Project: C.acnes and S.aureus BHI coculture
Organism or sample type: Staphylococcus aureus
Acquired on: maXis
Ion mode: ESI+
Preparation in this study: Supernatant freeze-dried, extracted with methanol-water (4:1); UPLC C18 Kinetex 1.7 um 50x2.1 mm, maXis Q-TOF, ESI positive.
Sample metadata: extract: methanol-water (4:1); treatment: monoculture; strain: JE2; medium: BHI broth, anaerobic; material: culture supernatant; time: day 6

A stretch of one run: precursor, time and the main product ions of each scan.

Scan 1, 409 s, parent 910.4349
910.429  100%
798.362  5%
797.349  13%
650.359  3%
649.326  7%
648.199  3%
605.204  3%
583.351  3%
498.263  3%
498.172  3%
467.046  3%
464.180  3%
442.266  3%
437.140  3%
429.086  3%
402.119  3%
363.119  3%
359.166  3%
344.172  4%
337.133  2%
330.185  3%
306.020  3%
298.199  3%
229.150  5%
229.120  3%
227.100  4%
225.018  3%
217.114  3%
190.088  3%
187.107  3%
169.130  2%
154.087  2%
150.060  3%
148.060  2%
142.951  3%
129.067  3%

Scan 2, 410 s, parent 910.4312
910.431  100%
798.368  6%
797.355  6%
759.422  3%
742.354  3%
649.339  4%
638.264  2%
621.301  2%
609.356  2%
474.213  2%
469.193  2%
453.253  3%
440.245  3%
418.190  2%
405.204  4%
383.237  2%
360.199  2%
344.180  3%
328.224  2%
321.164  2%
314.204  2%
292.031  2%
276.099  3%
262.108  3%
245.135  2%
245.108  3%
245.079  2%
244.162  2%
229.152  5%
227.095  3%
198.112  2%
178.090  3%
159.085  3%
136.072  3%
132.059  3%
96.046  3%

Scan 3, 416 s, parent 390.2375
362.139  6%
300.971  5%
284.077  5%
277.155  30%
269.035  5%
245.164  20%
244.092  8%
233.042  5%
231.150  11%
229.089  5%
217.174  5%
199.981  5%
199.086  12%
199.061  5%
189.143  15%
189.028  5%
188.142  100%
183.994  5%
175.051  5%
174.137  6%
171.117  7%
171.011  9%
164.932  6%
159.106  6%
149.018  12%
143.087  6%
132.080  64%
120.079  27%
105.072  7%

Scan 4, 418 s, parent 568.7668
542.325  10%
511.260  9%
508.227  10%
496.277  29%
468.275  14%
398.207  16%
397.208  42%
371.212  8%
370.217  9%
369.212  23%
338.202  8%
330.165  20%
330.110  9%
313.157  15%
312.153  19%
299.102  13%
284.125  67%
282.148  8%
266.151  15%
264.120  9%
247.122  8%
245.113  7%
243.133  15%
231.115  11%
230.115  11%
229.160  12%
214.119  13%
201.123  70%
197.134  7%
188.031  8%
187.126  28%
186.123  100%
185.167  15%
169.094  8%
155.081  14%
141.101  14%

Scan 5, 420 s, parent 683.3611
681.298  2%
642.265  2%
622.019  2%
606.282  2%
515.746  2%
454.206  2%
418.087  2%
406.098  2%
397.218  2%
359.137  2%
355.187  5%
329.185  5%
327.187  3%
304.177  2%
284.127  2%
272.164  2%
270.153  2%
245.117  4%
245.058  2%
244.122  4%
242.102  4%
231.117  10%
230.113  100%
227.099  2%
218.109  2%
215.137  2%
214.093  2%
213.087  12%
212.102  7%
211.146  2%
197.129  2%
186.129  2%
182.076  2%
167.082  3%
133.061  4%
116.070  2%

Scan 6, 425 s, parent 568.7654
511.249  3%
497.281  4%
496.274  9%
478.263  5%
468.276  6%
430.226  3%
429.239  8%
428.142  9%
399.219  4%
398.206  11%
397.207  41%
369.211  18%
330.166  10%
313.160  5%
312.157  37%
300.154  6%
299.102  4%
285.125  15%
284.124  83%
267.147  3%
266.151  12%
247.068  5%
243.129  3%
229.116  3%
214.118  33%
201.123  36%
197.133  3%
187.126  13%
186.123  100%
181.060  6%
173.129  4%
169.097  20%
155.081  11%
141.101  15%
127.083  6%
102.057  4%

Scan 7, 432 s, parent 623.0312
623.030  99%
559.020  5%
558.017  30%
541.007  11%
540.006  100%
478.990  4%
477.989  38%
475.994  23%
457.981  6%
455.987  19%
415.971  16%
413.977  15%
395.967  4%
393.971  23%
373.964  4%
353.955  4%
351.960  9%
333.950  4%
331.953  11%
329.956  4%
291.940  4%
289.944  6%
287.948  4%

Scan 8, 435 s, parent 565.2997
563.359  8%
496.280  31%
468.242  11%
429.234  12%
428.153  10%
397.208  37%
369.215  13%
335.168  10%
330.163  18%
316.146  9%
312.156  41%
298.144  8%
291.135  9%
285.130  11%
284.121  100%
282.278  10%
266.150  12%
256.129  16%
244.129  13%
243.130  10%
230.118  35%
226.115  20%
221.093  23%
215.138  10%
214.119  37%
214.091  8%
213.164  14%
201.124  72%
198.131  8%
193.098  26%
186.124  99%
169.098  24%
155.117  15%
155.078  23%
141.104  16%
127.085  9%

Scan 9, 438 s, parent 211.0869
211.088  100%
195.084  2%
194.081  13%
193.076  67%
192.067  4%
185.073  12%
171.092  3%
171.072  2%
170.079  9%
169.077  69%
168.065  5%
167.060  9%
166.063  6%
142.067  4%
141.057  3%
140.049  4%
139.054  2%
127.058  2%
125.088  2%
109.031  2%

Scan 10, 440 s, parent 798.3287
798.331  100%
780.313  10%
754.338  6%
691.187  3%
614.241  5%
576.212  3%
574.225  18%
562.122  3%
556.193  4%
528.211  9%
494.083  5%
485.168  5%
461.180  4%
460.181  6%
459.188  36%
442.158  4%
441.178  7%
437.108  4%
409.222  5%
388.154  7%
373.158  4%
360.151  4%
359.139  3%
342.166  3%
293.186  3%
265.100  3%
256.099  4%
250.105  3%
248.064  4%
245.109  5%
230.097  5%
229.153  10%
229.120  4%
200.094  4%
181.100  4%
138.100  4%

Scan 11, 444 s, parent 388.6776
386.200  6%
383.190  7%
350.221  7%
340.149  7%
332.123  6%
305.106  7%
280.135  5%
270.130  6%
269.130  7%
261.120  13%
255.176  6%
248.130  6%
225.132  14%
225.101  8%
223.139  7%
217.100  7%
213.094  6%
205.144  6%
203.102  100%
198.136  8%
197.126  76%
187.072  7%
174.132  6%
171.012  11%
166.050  11%
161.096  7%
159.075  28%
155.019  7%
149.028  15%
141.067  11%
136.077  20%
129.098  6%
129.063  7%
119.050  8%
112.116  6%
110.071  6%

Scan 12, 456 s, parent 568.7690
567.210  12%
496.283  16%
468.282  16%
437.192  16%
428.136  8%
421.189  10%
398.206  10%
397.209  49%
369.222  14%
369.203  12%
330.166  12%
325.038  8%
312.156  28%
285.129  9%
284.126  91%
281.089  10%
267.165  11%
266.153  25%
256.127  26%
243.127  7%
233.082  8%
230.116  11%
229.115  12%
224.101  7%
214.118  23%
201.125  31%
197.131  9%
187.126  19%
186.123  100%
173.125  8%
169.097  14%
155.080  18%
154.069  10%
152.059  12%
141.100  16%
102.049  8%

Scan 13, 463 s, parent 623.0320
623.031  99%
559.016  4%
558.017  32%
541.007  11%
540.005  100%
478.988  5%
477.989  43%
475.993  25%
457.982  6%
455.987  21%
415.972  14%
413.977  14%
395.967  5%
393.972  22%
373.962  5%
353.958  4%
351.960  7%
349.962  4%
333.949  4%
331.954  15%
329.959  4%
291.940  5%
290.927  4%
289.944  6%
287.950  4%
269.935  5%

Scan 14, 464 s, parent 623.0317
623.031  100%
558.016  37%
541.008  13%
540.005  99%
478.988  4%
477.988  39%
475.992  26%
457.981  6%
455.985  21%
415.972  15%
413.975  16%
395.964  4%
393.970  25%
391.975  5%
373.965  5%
353.954  4%
351.959  8%
333.953  4%
331.954  11%
329.959  5%
311.946  4%
309.951  4%
291.939  4%
290.928  5%
289.942  8%
287.947  5%
269.936  4%
245.936  4%

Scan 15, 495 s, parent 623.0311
623.031  85%
559.021  4%
558.016  33%
541.008  14%
540.006  100%
478.992  4%
477.989  38%
475.991  23%
457.983  7%
455.985  18%
415.972  16%
413.976  13%
411.981  4%
395.967  4%
393.971  19%
353.954  5%
351.961  7%
331.952  13%
329.957  4%
291.939  4%
290.926  5%
289.943  7%
287.948  5%
274.933  3%
269.936  4%

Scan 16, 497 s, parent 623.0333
623.032  95%
559.020  5%
558.017  33%
541.011  17%
540.006  100%
478.987  4%
477.989  44%
475.993  26%
457.985  8%
455.987  21%
415.972  17%
413.975  15%
411.983  4%
395.970  4%
393.970  24%
391.976  4%
373.963  5%
353.955  5%
352.948  4%
351.960  10%
349.964  4%
333.948  5%
331.955  11%
329.958  5%
291.937  4%
290.927  4%
289.943  9%
287.946  6%
269.936  5%

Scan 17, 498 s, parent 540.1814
540.181  100%
537.305  6%
499.242  6%
412.156  26%
411.136  76%
393.127  19%
365.134  27%
303.161  6%
299.095  7%
283.126  12%
282.279  8%
282.092  16%
274.277  6%
261.038  6%
250.990  6%
237.117  7%
236.082  8%
230.119  6%
229.161  6%
226.129  6%
181.076  6%
179.111  6%
169.010  5%
101.021  6%

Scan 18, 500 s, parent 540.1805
540.181  95%
521.209  5%
520.543  5%
494.177  8%
413.172  17%
412.176  14%
412.144  11%
411.136  100%
394.152  7%
394.117  5%
393.126  19%
366.131  5%
365.136  15%
285.199  5%
283.128  18%
283.095  5%
282.097  14%
237.081  6%
201.077  5%
196.093  5%
183.018  5%
146.095  5%

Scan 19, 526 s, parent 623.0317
623.031  90%
559.019  3%
558.017  35%
541.010  14%
540.006  100%
478.986  4%
477.989  36%
475.993  23%
457.987  6%
455.988  19%
415.972  13%
413.978  15%
395.965  6%
393.970  24%
373.964  5%
353.956  6%
352.944  4%
351.960  8%
333.952  4%
331.952  11%
329.958  4%
292.925  3%
291.938  4%
290.926  4%
289.943  7%
287.946  3%
269.935  5%
204.974  4%
125.990  3%

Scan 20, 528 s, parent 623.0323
623.032  95%
559.020  5%
558.015  32%
541.010  11%
540.005  100%
478.985  4%
477.989  39%
475.993  21%
457.983  8%
455.986  19%
415.973  16%
413.977  15%
395.966  5%
393.970  23%
373.966  4%
351.961  8%
331.953  12%
329.958  4%
292.925  3%
291.938  5%
290.927  4%
289.942  7%
287.948  6%
269.935  4%

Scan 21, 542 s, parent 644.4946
644.491  9%
581.145  5%
579.263  5%
461.286  7%
459.279  24%
415.249  7%
395.261  17%
358.070  6%
353.207  6%
312.919  6%
283.170  5%
265.167  8%
225.191  6%
221.140  8%
211.144  6%
197.024  5%
192.984  13%
177.112  39%
176.978  11%
174.970  35%
158.974  9%
133.085  100%

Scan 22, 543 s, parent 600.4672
597.600  6%
558.008  6%
417.201  4%
416.260  7%
415.257  41%
405.271  4%
400.178  5%
371.217  6%
359.155  4%
327.202  5%
319.229  5%
308.086  4%
243.132  5%
239.190  4%
239.147  12%
229.155  5%
221.137  10%
195.121  6%
195.079  5%
183.091  8%
182.128  4%
177.109  46%
175.097  9%
133.085  100%
130.065  6%

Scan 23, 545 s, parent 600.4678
600.462  9%
598.358  5%
558.006  5%
415.254  36%
371.230  11%
327.203  11%
325.084  5%
319.222  5%
299.066  4%
221.140  22%
207.076  5%
195.123  9%
178.120  6%
177.110  42%
168.102  5%
157.091  5%
151.098  7%
148.061  5%
140.069  5%
136.098  5%
133.084  100%
129.104  4%
123.125  4%
122.061  6%

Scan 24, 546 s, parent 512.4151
509.596  5%
497.244  5%
437.321  5%
371.149  5%
328.202  11%
327.200  61%
307.021  5%
301.064  5%
283.171  14%
282.097  6%
278.024  6%
247.118  5%
239.148  15%
221.133  8%
206.076  7%
195.126  9%
193.194  5%
190.087  5%
184.099  6%
178.115  5%
177.111  34%
136.076  6%
134.090  8%
133.085  100%

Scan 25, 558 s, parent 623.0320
623.033  100%
559.019  4%
558.017  36%
541.010  13%
540.006  99%
478.987  4%
477.990  38%
475.994  24%
457.983  7%
455.989  17%
415.974  12%
413.977  14%
395.967  4%
393.971  20%
373.965  5%
353.955  6%
351.961  8%
349.964  4%
333.950  4%
331.955  12%
291.940  4%
290.928  4%
289.944  7%
287.950  4%

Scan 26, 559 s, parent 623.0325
623.033  89%
559.021  4%
558.018  33%
541.010  12%
540.007  100%
478.989  5%
477.990  39%
475.995  21%
457.984  6%
455.988  20%
415.973  14%
413.977  13%
395.965  6%
393.971  23%
373.963  4%
371.970  3%
353.957  4%
352.945  3%
351.961  10%
349.964  4%
333.951  4%
331.955  11%
329.957  4%
291.941  4%
290.927  4%
289.944  6%
287.951  5%
269.936  4%

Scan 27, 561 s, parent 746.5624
746.565  10%
744.555  7%
744.047  6%
673.503  5%
604.521  5%
548.338  13%
547.331  29%
503.304  7%
459.281  5%
430.114  5%
415.253  6%
371.213  5%
297.235  5%
295.087  8%
283.262  6%
283.174  14%
265.159  10%
241.894  5%
232.029  5%
222.131  5%
221.139  27%
216.986  5%
203.183  5%
178.116  13%
177.112  71%
134.090  10%
133.084  100%

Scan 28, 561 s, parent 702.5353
702.534  10%
561.481  4%
504.313  21%
503.314  26%
475.179  5%
460.269  4%
459.280  6%
417.306  4%
400.147  5%
396.118  4%
381.296  6%
352.062  5%
327.207  12%
309.186  10%
299.083  5%
285.007  5%
265.173  5%
233.000  13%
231.104  4%
222.153  5%
221.140  15%
219.123  5%
214.986  5%
193.109  5%
178.114  7%
177.110  59%
175.098  8%
137.128  5%
135.117  5%
134.091  8%
133.084  100%

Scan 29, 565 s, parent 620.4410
620.441  46%
602.021  2%
559.018  4%
558.016  36%
541.007  9%
540.005  100%
494.003  2%
478.987  5%
477.989  37%
475.993  23%
457.984  5%
455.987  21%
416.959  2%
415.971  12%
413.977  13%
411.982  3%
395.964  5%
393.970  20%
391.973  3%
373.964  4%
353.956  4%
352.946  3%
351.960  7%
349.962  3%
333.949  4%
331.953  11%
329.958  4%
311.947  2%
291.939  3%
290.926  5%
289.942  8%
287.947  5%
269.937  4%
248.980  2%
245.936  2%
125.990  2%

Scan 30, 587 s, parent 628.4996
628.498  11%
625.038  11%
416.256  16%
415.256  71%
371.224  10%
359.023  4%
355.067  4%
327.199  8%
311.292  4%
310.190  4%
299.062  6%
291.007  3%
283.177  12%
265.170  5%
239.147  12%
229.102  8%
227.202  3%
223.151  3%
223.062  8%
222.144  10%
221.139  23%
196.125  4%
192.985  5%
178.120  4%
177.112  84%
175.097  6%
174.970  8%
172.994  5%
159.975  4%
158.980  10%
151.099  6%
140.947  3%
135.092  5%
134.092  13%
133.086  100%
131.071  7%

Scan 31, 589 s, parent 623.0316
623.033  100%
559.018  4%
558.018  33%
541.008  11%
540.007  99%
478.989  5%
477.990  39%
475.995  21%
457.986  7%
455.988  19%
415.972  16%
413.978  12%
395.968  4%
393.971  21%
373.964  4%
353.958  7%
351.961  9%
333.950  4%
331.956  13%
329.958  4%
311.949  4%
290.929  4%
289.945  8%
287.948  4%
269.939  4%

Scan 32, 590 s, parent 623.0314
623.031  90%
559.020  4%
558.017  32%
541.010  10%
540.006  100%
478.989  5%
477.991  40%
475.996  22%
457.985  6%
455.987  20%
415.974  13%
413.976  14%
395.965  4%
393.971  23%
373.964  5%
353.958  4%
352.946  4%
351.961  8%
331.954  11%
329.958  4%
289.944  7%
287.947  5%

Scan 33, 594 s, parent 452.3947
270.086  6%
263.099  5%
249.145  6%
240.151  22%
239.148  100%
234.094  6%
231.098  6%
228.110  6%
222.149  5%
196.126  7%
195.122  25%
188.079  6%
177.111  35%
159.121  5%
158.068  5%
151.097  17%
142.955  5%
141.133  6%
133.086  88%
105.066  7%

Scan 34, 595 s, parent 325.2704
325.272  100%
282.128  7%
282.092  5%
280.151  13%
279.171  9%
278.148  7%
239.090  5%
221.166  12%
206.116  5%
200.019  6%
165.016  7%
163.103  5%
149.059  5%
107.047  4%
97.060  4%

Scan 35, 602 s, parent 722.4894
686.435  6%
685.437  100%
665.453  6%
664.458  11%
663.456  33%
609.391  3%
608.396  34%
607.391  61%
577.498  2%
553.335  4%
552.337  25%
551.329  95%
497.258  3%
496.268  20%
495.267  87%
440.202  5%
439.205  12%
412.290  2%
383.144  5%
375.140  2%
293.166  2%
285.077  3%
248.991  2%
233.003  3%
214.986  5%
198.990  3%

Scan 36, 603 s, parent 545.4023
545.401  100%
542.534  3%
501.245  4%
500.262  3%
499.086  3%
495.828  3%
323.147  4%
291.119  3%
253.107  3%
215.143  3%
212.247  4%
192.983  3%
171.098  3%
167.106  3%
157.132  4%
141.053  3%
126.095  3%
126.055  3%
120.082  3%
107.082  3%
98.096  3%

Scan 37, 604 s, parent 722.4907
722.497  3%
720.523  3%
703.444  3%
686.435  5%
685.437  83%
665.466  5%
664.453  9%
663.450  39%
609.395  8%
608.392  27%
607.393  57%
553.366  5%
553.337  6%
552.333  36%
551.328  82%
497.268  5%
496.270  34%
495.265  100%
470.284  3%
441.220  4%
440.204  4%
439.206  19%
423.282  2%
383.142  6%
364.182  3%
327.344  3%
279.096  2%
271.038  3%
253.104  2%
232.995  5%
229.007  2%
214.990  3%
137.097  2%

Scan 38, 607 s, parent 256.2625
256.264  100%
213.135  5%
212.128  25%
212.102  4%
210.111  11%
201.048  3%
194.063  4%
192.102  4%
190.944  3%
182.119  8%
177.089  3%
163.051  4%
159.044  3%
158.151  3%
157.078  3%
156.094  3%
156.064  3%
155.067  5%
154.087  6%
118.062  3%
112.079  6%
102.089  9%
99.045  4%

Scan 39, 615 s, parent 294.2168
294.213  14%
292.202  7%
269.033  4%
256.260  8%
250.163  15%
249.159  100%
248.157  8%
247.143  28%
237.128  12%
222.215  4%
222.161  5%
221.164  53%
220.102  5%
218.076  5%
213.086  4%
208.059  5%
206.200  5%
195.100  4%
193.138  13%
192.030  7%
191.115  6%
190.099  4%
189.057  5%
188.106  4%
181.135  4%
176.110  4%
172.088  8%
165.133  4%
165.100  11%
165.072  5%
163.095  5%
162.090  7%
137.069  16%
134.098  14%
131.099  5%
125.069  43%

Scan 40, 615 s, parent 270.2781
270.280  83%
255.266  5%
230.142  7%
227.172  7%
226.150  28%
225.159  100%
225.112  5%
225.015  5%
224.128  12%
210.106  9%
207.149  12%
197.141  5%
196.131  5%
190.083  6%
189.114  6%
184.098  7%
180.138  6%
179.119  7%
173.105  5%
169.088  17%
168.101  30%
167.119  19%
167.072  5%
150.073  6%
140.108  7%
139.082  5%
136.114  4%
130.123  8%
126.088  8%
123.074  5%
98.060  10%
97.063  5%
